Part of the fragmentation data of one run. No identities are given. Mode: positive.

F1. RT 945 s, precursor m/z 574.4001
Ion m/z: 565.5721 487.4105 389.4083 557.4263 431.2437 291.3124 556.5387 448.3390 529.5324 486.7198
I(rel): 100 93 67 35 30 27 26 21 20 17

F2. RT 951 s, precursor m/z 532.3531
Ion m/z: 376.1744 432.2370 375.1712 488.2999 431.2332
I(rel): 100 96 49 41 25

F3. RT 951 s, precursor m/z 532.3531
Ion m/z: 488.3301 432.2689 487.3911 431.2938
I(rel): 100 19 15 6

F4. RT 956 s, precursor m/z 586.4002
Ion m/z: 569.4372 526.3011 487.3740 568.5046 525.3444 577.9268 446.1814 546.4738 413.3922 505.4518
I(rel): 100 39 27 20 15 15 11 10 7 7

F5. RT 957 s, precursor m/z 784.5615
Ion m/z: 298.2296 766.5494 728.6686 280.2676 767.3583 487.3803 599.6684 697.6215
I(rel): 100 54 38 22 10 10 8 5

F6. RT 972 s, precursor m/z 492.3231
Ion m/z: 475.3189 484.0412 474.4868 195.0587 436.3733 447.2436 419.2607
I(rel): 100 22 18 10 5 5 5

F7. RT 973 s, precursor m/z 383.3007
Ion m/z: 116.0525 172.1153 149.0585 128.9522 327.0802 361.0135 215.7987 365.3115 143.0642 260.0003
I(rel): 100 79 43 39 32 25 22 22 22 21

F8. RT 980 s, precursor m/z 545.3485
Ion m/z: 184.0730 104.1065 185.0769 485.2058 167.9795 105.1102 125.0001
I(rel): 100 30 16 9 8 7 4

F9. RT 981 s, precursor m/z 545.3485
Ion m/z: 485.2577 527.4122 183.9775 528.3295 459.3688 441.3018 167.9972
I(rel): 100 29 8 7 6 5 4

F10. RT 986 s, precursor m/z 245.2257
Ion m/z: 161.1056 189.1996 175.1204 163.1406 147.0773 149.1300 133.0207 135.0488 203.1114 123.0370
I(rel): 100 90 85 83 74 55 53 51 44 43

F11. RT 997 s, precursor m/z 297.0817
Ion m/z: 281.0362 279.1843 219.0683 280.2570 261.2212
I(rel): 100 58 19 14 5

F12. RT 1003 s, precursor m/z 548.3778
Ion m/z: 531.3829 183.9968 513.4218
I(rel): 100 25 20

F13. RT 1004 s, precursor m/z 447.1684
Ion m/z: 335.1631 391.1557 279.1297 289.1899 429.3442 259.0505 141.1247 215.1004 431.2248 271.2242
I(rel): 100 86 25 22 18 15 14 13 13 11

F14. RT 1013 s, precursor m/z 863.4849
Ion m/z: 846.0090 745.9639 846.6736 673.5035 601.4942 776.7882 837.6742 401.3382 810.0747 473.3868
I(rel): 100 35 17 14 13 13 9 9 9 9

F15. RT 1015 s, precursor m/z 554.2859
Ion m/z: 413.3291 537.4288 463.4466
I(rel): 100 7 4

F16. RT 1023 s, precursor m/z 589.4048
Ion m/z: 571.5330 531.3358 572.4904 545.8068 365.3530 543.5389 505.2127 544.3983 503.4066 560.3593
I(rel): 100 88 61 59 54 43 33 31 31 30

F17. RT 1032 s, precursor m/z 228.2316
Ion m/z: 211.1764 210.1106 193.2102 169.0831 175.2045 127.9876 200.1050 192.1717 191.1972 142.9521
I(rel): 100 87 76 28 23 15 13 13 12 12

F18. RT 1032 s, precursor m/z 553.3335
Ion m/z: 553.3334 481.2756 120.9658 295.1515 164.0080 412.2538 241.1045 441.2095 482.2777 335.2184
I(rel): 100 22 12 10 9 6 6 5 4 4

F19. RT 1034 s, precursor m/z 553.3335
Ion m/z: 510.2831 509.2894 412.3692 507.5088 508.4407 511.3401 535.3773 493.4935 163.9680 536.3820
I(rel): 100 14 11 11 9 8 7 6 5 5

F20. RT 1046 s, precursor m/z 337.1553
Ion m/z: 337.1550 109.1004 285.2607 331.6867 319.1954 264.1254 135.1177 288.9479 228.7526 159.9169
I(rel): 100 4 4 3 3 3 3 2 2 2

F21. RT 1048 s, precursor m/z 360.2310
Ion m/z: 342.3149 343.3834 247.0724 315.2724 324.2292 274.8999 318.3359 325.3633 256.1723 265.3337
I(rel): 100 53 35 20 19 18 14 12 12 11

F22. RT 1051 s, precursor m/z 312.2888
Ion m/z: 284.2590 295.2079 294.2281 285.2544 277.2584 193.0303 259.2523
I(rel): 100 66 20 12 12 4 4

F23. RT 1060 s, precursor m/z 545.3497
Ion m/z: 528.5226 527.5237 461.3165 485.4253 487.2459 184.1291 427.5074 279.2628 501.2340 467.4731
I(rel): 100 93 50 50 33 26 23 21 20 20

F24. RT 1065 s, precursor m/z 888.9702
Ion m/z: 871.9414 844.2141 801.6796 880.0842 845.0476 802.7272 880.7002 862.9300 872.6996 755.7475
I(rel): 100 24 22 15 13 11 10 7 6 5

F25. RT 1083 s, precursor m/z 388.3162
Ion m/z: 371.3335 343.3242 370.3936 328.1727 353.2100 280.2735 329.2902 352.2403 283.2390 347.3808
I(rel): 100 71 40 17 12 10 9 8 8 8

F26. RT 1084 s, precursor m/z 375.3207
Ion m/z: 188.0390 172.0549 135.0177 319.0946 106.9817 357.2385 124.9876 170.0970 155.0132 152.9976
I(rel): 100 69 49 45 31 28 26 19 18 18

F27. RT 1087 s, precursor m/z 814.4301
Ion m/z: 703.3811 629.5987 419.2078 207.9863
I(rel): 100 31 11 5

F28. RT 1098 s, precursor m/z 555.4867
Ion m/z: 539.5906 415.3219 278.2346 538.6305 537.5428 328.2564 497.4650 243.2563 261.2286 329.1918
I(rel): 100 53 51 16 13 13 12 10 9 9

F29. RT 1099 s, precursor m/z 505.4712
Ion m/z: 365.1252 489.3969 279.2127 278.2439 488.4088 422.1996 461.1096 363.2850 449.3580 261.2221
I(rel): 100 66 57 56 53 41 39 25 21 21

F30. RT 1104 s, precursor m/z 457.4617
Ion m/z: 229.2352 228.2319 230.2383 441.8130 351.8062 334.6996 186.8902 233.1942 385.3387 332.2315
I(rel): 100 60 51 7 7 7 7 7 6 6

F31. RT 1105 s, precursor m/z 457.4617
Ion m/z: 229.1698 230.1631 228.1645
I(rel): 100 54 52

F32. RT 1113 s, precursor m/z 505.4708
Ion m/z: 278.2373 487.3632 364.3029 488.4018 261.2127 243.2138 447.2594 445.4137 489.2571 391.8951
I(rel): 100 41 41 36 21 13 11 10 10 6

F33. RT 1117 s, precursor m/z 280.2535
Ion m/z: 263.2230 245.2030 262.2585
I(rel): 100 40 8

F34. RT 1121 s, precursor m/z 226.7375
Ion m/z: 209.1060 191.1252 210.1328 135.0507 142.1272 192.0298
I(rel): 100 42 8 4 4 4

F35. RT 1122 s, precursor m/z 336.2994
Ion m/z: 108.9036 167.9271 137.0166 98.9796 103.8919 107.9634
I(rel): 100 52 50 50 47 44

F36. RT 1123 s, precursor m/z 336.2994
Ion m/z: 318.3038 319.3809 280.1220 300.1986 294.2075 276.2701 207.0894 249.0953 272.1374 208.0927
I(rel): 100 38 28 12 11 11 11 9 9 9

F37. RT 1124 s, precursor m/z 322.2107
Ion m/z: 322.2113 305.2488 305.8933 202.0126 116.0325
I(rel): 100 1 1 1 1

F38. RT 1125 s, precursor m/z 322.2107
Ion m/z: 305.3475 304.3439 263.1472 261.2231 287.2785 277.2608 267.1514 265.2790 221.9547 168.0735
I(rel): 100 52 23 18 12 11 9 8 8 8

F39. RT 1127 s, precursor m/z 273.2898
Ion m/z: 159.1024 203.1429 196.1115 175.1110 217.1590 135.0797 189.1261 255.1749 257.9386 209.1130
I(rel): 100 70 56 56 52 46 45 38 30 30

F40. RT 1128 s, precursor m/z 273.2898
Ion m/z: 255.1635 201.1425 159.0182 203.1480 217.1737 256.2686 245.2305 163.0418 196.0777 189.1463
I(rel): 100 64 50 46 35 33 28 26 24 24

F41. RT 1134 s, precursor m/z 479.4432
Ion m/z: 420.2577 163.0152 419.2545 124.9995 181.0257 128.9531 318.1617 184.0729 164.0189 421.2561
I(rel): 100 29 18 18 16 12 11 9 8 6

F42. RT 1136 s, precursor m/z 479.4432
Ion m/z: 251.1730 461.4051 420.3000 252.2559 419.4488 250.1925 462.3974 273.0897 421.3990 391.4178
I(rel): 100 88 77 67 61 51 42 24 23 14

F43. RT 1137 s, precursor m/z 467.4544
Ion m/z: 451.3983 240.1678 449.4691 228.1639 450.5477 407.3828 431.3854 421.3835 458.8699 349.1735
I(rel): 100 49 27 25 15 9 8 8 4 4

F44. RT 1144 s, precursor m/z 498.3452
Ion m/z: 480.3815 498.3468 183.9881 442.2381 185.0116 186.0089 481.3464 478.4258 104.0205
I(rel): 100 29 15 12 9 5 5 4 4

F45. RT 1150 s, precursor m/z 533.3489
Ion m/z: 392.2855 488.4145 515.4449 391.3494 432.3564 473.4937 516.4855 475.4749 487.3904 413.3642
I(rel): 100 64 21 18 10 9 9 8 8 6

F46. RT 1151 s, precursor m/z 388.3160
Ion m/z: 371.2814 370.3145 343.1289 347.0930 304.2291 332.3354 273.2550 372.2495 251.2321 267.1686
I(rel): 100 84 32 27 27 22 14 12 12 11

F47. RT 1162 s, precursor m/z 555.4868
Ion m/z: 497.4212 415.4867 278.3148 327.2926 538.4905 537.4528 496.5763 261.2973 546.9284 495.3388
I(rel): 100 31 24 15 15 14 9 8 7 6

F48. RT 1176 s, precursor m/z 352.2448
Ion m/z: 335.3010 334.2617 292.1599 293.1602 306.3232 253.2679 282.2444 210.0763 165.1072
I(rel): 100 63 27 10 9 4 4 4 4

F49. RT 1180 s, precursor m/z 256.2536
Ion m/z: 239.1921 221.2004 238.2054 220.1823 219.1923
I(rel): 100 47 12 7 7

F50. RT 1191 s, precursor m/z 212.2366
Ion m/z: 195.1815 177.1083 142.1594
I(rel): 100 45 5

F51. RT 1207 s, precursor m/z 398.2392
Ion m/z: 380.3276 340.4048 381.2519 356.3261 338.1645 198.9392 300.2389 299.2644 325.3535 282.3272
I(rel): 100 61 40 31 24 19 16 15 15 12

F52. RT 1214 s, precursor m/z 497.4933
Ion m/z: 184.0730 104.1066 185.0767 105.1100 479.3314 203.1390 244.9582 243.2514 124.8507 365.0216
I(rel): 100 47 22 10 10 8 8 7 6 6

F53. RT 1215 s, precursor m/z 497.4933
Ion m/z: 479.3391 255.2894 480.3987 256.1478 254.2296 243.2926 413.1428 437.2394 185.0160 184.0678
I(rel): 100 34 33 30 26 18 16 11 9 8

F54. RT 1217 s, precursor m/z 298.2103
Ion m/z: 280.2824 281.2652 239.2981 245.3059 228.2135 155.1642 282.1662
I(rel): 100 31 24 9 5 4 4

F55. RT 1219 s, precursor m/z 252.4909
Ion m/z: 235.1595 217.1407 211.1276 193.1032 236.1564 234.2319 183.1874 95.0803 151.0950 196.2326
I(rel): 100 39 15 13 11 9 9 7 7 6

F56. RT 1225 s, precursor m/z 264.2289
Ion m/z: 247.2440 206.1485 249.1974 169.0317 134.9480 207.1440 231.2719 248.2781 148.8860 123.0852
I(rel): 100 32 19 16 13 12 10 10 9 8

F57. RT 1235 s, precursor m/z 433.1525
Ion m/z: 377.1070 335.1767 321.0374 279.0996 271.2190 215.0912 244.9618 223.0212
I(rel): 100 75 27 23 12 9 8 5

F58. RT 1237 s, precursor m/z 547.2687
Ion m/z: 491.1973 529.4202 530.3989 459.4828 487.3708 462.2891 443.3726 441.3195 484.4067 473.4039
I(rel): 100 72 50 22 17 14 14 14 12 12

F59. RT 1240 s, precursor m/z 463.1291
Ion m/z: 128.9530 254.7946 265.9103 451.3971
I(rel): 100 42 41 35

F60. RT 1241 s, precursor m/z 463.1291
Ion m/z: 445.4344 446.3003 403.3131 444.5209 378.2961 209.1174 435.4195 427.4306 419.4172 275.2630
I(rel): 100 36 24 17 14 13 11 11 10 9

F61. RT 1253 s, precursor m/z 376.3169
Ion m/z: 376.3173 321.0280 316.1602 244.9965 91.0538 147.0202 163.0155 334.1707 293.1832 314.1454
I(rel): 100 3 3 2 1 1 1 1 1 1

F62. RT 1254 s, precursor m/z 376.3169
Ion m/z: 321.0385 247.0523 279.1042 223.0371
I(rel): 100 15 8 4

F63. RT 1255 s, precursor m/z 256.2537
Ion m/z: 239.2503 221.2059 238.2354 219.2112 220.1956
I(rel): 100 46 7 7 4

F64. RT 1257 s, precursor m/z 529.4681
Ion m/z: 487.3212 512.3545 511.3247 164.0829 485.4303 484.2946 413.3345 497.4778 471.4683 473.3395
I(rel): 100 60 44 29 28 25 21 21 18 18

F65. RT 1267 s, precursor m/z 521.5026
Ion m/z: 280.2161 504.4038 263.2168 242.2232 503.5261 245.2467 476.4085 184.0839
I(rel): 100 16 9 9 8 6 5 5

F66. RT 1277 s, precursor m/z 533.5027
Ion m/z: 280.2198 254.1890 515.4836 516.4333 263.1731 488.4326 473.3560 525.2191
I(rel): 100 55 13 8 7 5 5 5

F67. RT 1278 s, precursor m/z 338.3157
Ion m/z: 321.2727 282.2126 226.0534 254.1199 240.0861 280.1442 211.9798 268.2315 294.2052 336.3326
I(rel): 100 60 45 28 26 23 22 22 21 19

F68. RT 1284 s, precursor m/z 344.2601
Ion m/z: 327.2534 240.2466 298.2486 255.2015 95.0164 123.0211 109.0138 105.9874 81.0681
I(rel): 100 13 12 6 6 5 5 5 4

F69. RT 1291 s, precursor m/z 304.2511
Ion m/z: 287.2098 269.1858 286.2576 203.1495 189.0916
I(rel): 100 18 12 7 6

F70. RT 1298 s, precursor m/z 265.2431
Ion m/z: 247.2239 246.2381 245.1992 164.1045 165.1818 110.1456 150.0548 95.0459 109.0639 124.0605
I(rel): 100 20 10 7 7 6 6 6 6 6

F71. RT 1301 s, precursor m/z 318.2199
Ion m/z: 301.2347 282.3183 273.3086 207.0623 256.2666 191.1626 123.0740 96.0245 208.9178 204.1357
I(rel): 100 41 29 24 19 17 17 17 16 16

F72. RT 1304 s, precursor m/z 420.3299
Ion m/z: 403.2395 171.0660 266.2530
I(rel): 100 37 24

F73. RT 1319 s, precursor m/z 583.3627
Ion m/z: 566.0268 445.8331 465.7287 565.2959 574.7893 273.2268 219.1382 313.2285 520.4234 539.4020
I(rel): 100 94 58 30 24 17 17 13 9 7

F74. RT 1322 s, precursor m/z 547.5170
Ion m/z: 280.2123 268.2193 263.1906 530.5079 529.5061
I(rel): 100 37 11 7 6

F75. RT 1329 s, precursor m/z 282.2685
Ion m/z: 265.2709 247.2780 264.3334 246.2563
I(rel): 100 41 17 7

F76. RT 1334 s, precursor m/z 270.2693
Ion m/z: 253.2447 235.1987 252.2622 233.2006
I(rel): 100 52 7 6

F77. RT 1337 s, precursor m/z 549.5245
Ion m/z: 281.2674 282.2596 280.2817 269.2451 270.2419 268.3368 531.5269 532.5031 264.2636 265.3338
I(rel): 100 55 49 32 23 20 15 10 9 7

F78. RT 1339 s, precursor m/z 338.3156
Ion m/z: 321.3188 320.3297 296.3261 303.3500 322.2452 226.0987 276.3039 295.2747 336.3024 209.1210
I(rel): 100 94 43 20 18 16 13 10 10 9

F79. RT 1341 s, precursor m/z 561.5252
Ion m/z: 281.2937 282.2622 543.5982 544.6100 264.2612 294.2120 503.4417 526.4309 246.2969 265.3025
I(rel): 100 41 27 22 16 7 7 6 6 6

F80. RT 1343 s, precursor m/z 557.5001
Ion m/z: 557.5049 540.5994 539.5036 472.3582 497.4724 541.3994 522.5987 499.3695 459.4646 476.7074
I(rel): 100 73 37 21 18 18 18 15 14 14

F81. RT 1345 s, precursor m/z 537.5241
Ion m/z: 269.2542 268.2480 270.2487 520.2313 519.4899 521.3604 504.1297 477.5083
I(rel): 100 56 47 21 12 9 5 4

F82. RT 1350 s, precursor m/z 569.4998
Ion m/z: 569.5068 553.4380 552.3826 551.4994 302.2698 561.0333 495.5672 449.4278 433.4144 419.4064
I(rel): 100 43 40 29 21 13 12 11 11 10

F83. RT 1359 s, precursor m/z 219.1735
Ion m/z: 135.0471 163.1387 149.1049 121.1384 123.1156 201.2132 107.0382 203.1200 177.1564 137.1328
I(rel): 100 96 87 67 61 47 37 35 34 30

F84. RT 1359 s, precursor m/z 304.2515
Ion m/z: 202.1305 201.1272 287.2363 174.0992 173.0959 269.2253 220.1403 189.1636 203.1792 177.0906
I(rel): 100 45 22 13 9 6 6 5 4 4

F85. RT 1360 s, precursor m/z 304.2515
Ion m/z: 287.2410 269.2174 286.2655 203.2225 202.1761
I(rel): 100 20 12 7 5

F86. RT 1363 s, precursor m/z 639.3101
Ion m/z: 583.2474 527.1851 582.2446 639.3105 526.1830 394.0897 395.0903 393.0862
I(rel): 100 31 22 15 13 8 7 4

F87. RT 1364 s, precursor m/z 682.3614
Ion m/z: 581.2419 637.3046 525.1794 582.2453 638.3079 393.0859
I(rel): 100 50 17 14 8 4

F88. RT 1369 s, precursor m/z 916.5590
Ion m/z: 581.2419 637.3048 525.1795 393.0859
I(rel): 100 31 22 7

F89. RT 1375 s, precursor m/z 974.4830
Ion m/z: 656.6666 637.5427 957.9349 825.5921 916.6829 338.2271 294.0558
I(rel): 100 76 54 35 25 22 13

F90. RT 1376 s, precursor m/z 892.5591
Ion m/z: 581.2416 637.3044 525.1790 256.2630 393.0855
I(rel): 100 32 22 12 6

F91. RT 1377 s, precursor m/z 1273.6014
Ion m/z: 581.2412 525.1840 637.3053 393.0849 415.6746
I(rel): 100 23 20 7 4

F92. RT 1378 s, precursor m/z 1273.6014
Ion m/z: 637.3688 581.2944 525.2598
I(rel): 100 40 16

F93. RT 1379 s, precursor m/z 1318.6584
Ion m/z: 1300.9894 1301.8936 1059.9471 1212.7382 1035.9943 532.3583 795.6865 503.3583 1283.5956 839.3005
I(rel): 100 34 12 12 8 8 8 8 8 7

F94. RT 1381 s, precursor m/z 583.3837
Ion m/z: 527.1852 219.1739 526.1831 395.0909 394.0891 471.1230 338.0265 339.0277 470.1211 337.0231
I(rel): 100 47 24 18 15 11 7 6 6 6

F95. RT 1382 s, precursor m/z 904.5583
Ion m/z: 581.2415 525.1786 393.0856 337.0230 637.3041 469.1163
I(rel): 100 52 27 17 8 8

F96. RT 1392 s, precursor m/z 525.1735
Ion m/z: 525.1807 469.1184 239.0472 470.1217 337.0244 413.0556 393.0872
I(rel): 100 46 14 10 7 4 2

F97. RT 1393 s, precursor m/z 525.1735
Ion m/z: 469.4778 413.7008 468.7991
I(rel): 100 6 5

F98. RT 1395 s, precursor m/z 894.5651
Ion m/z: 582.2443 583.2474 639.3104 638.3074 581.2414 659.2858 493.1117 526.1823 527.1842 256.2631
I(rel): 100 85 33 29 29 28 27 23 18 14

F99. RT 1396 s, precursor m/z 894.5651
Ion m/z: 639.4100 638.4396 637.4640 659.4195
I(rel): 100 84 23 4

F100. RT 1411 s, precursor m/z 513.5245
Ion m/z: 257.2664 256.2630 258.2694
I(rel): 100 52 44

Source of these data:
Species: Homo sapiens
Mass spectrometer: LTQ Orbitrap Velos
Treatment: MERS-CoV expressing RFP infection
Time: 24 hours
Method: lipidomics, positive mode
Material: Calu-3 2B4 cells
Title: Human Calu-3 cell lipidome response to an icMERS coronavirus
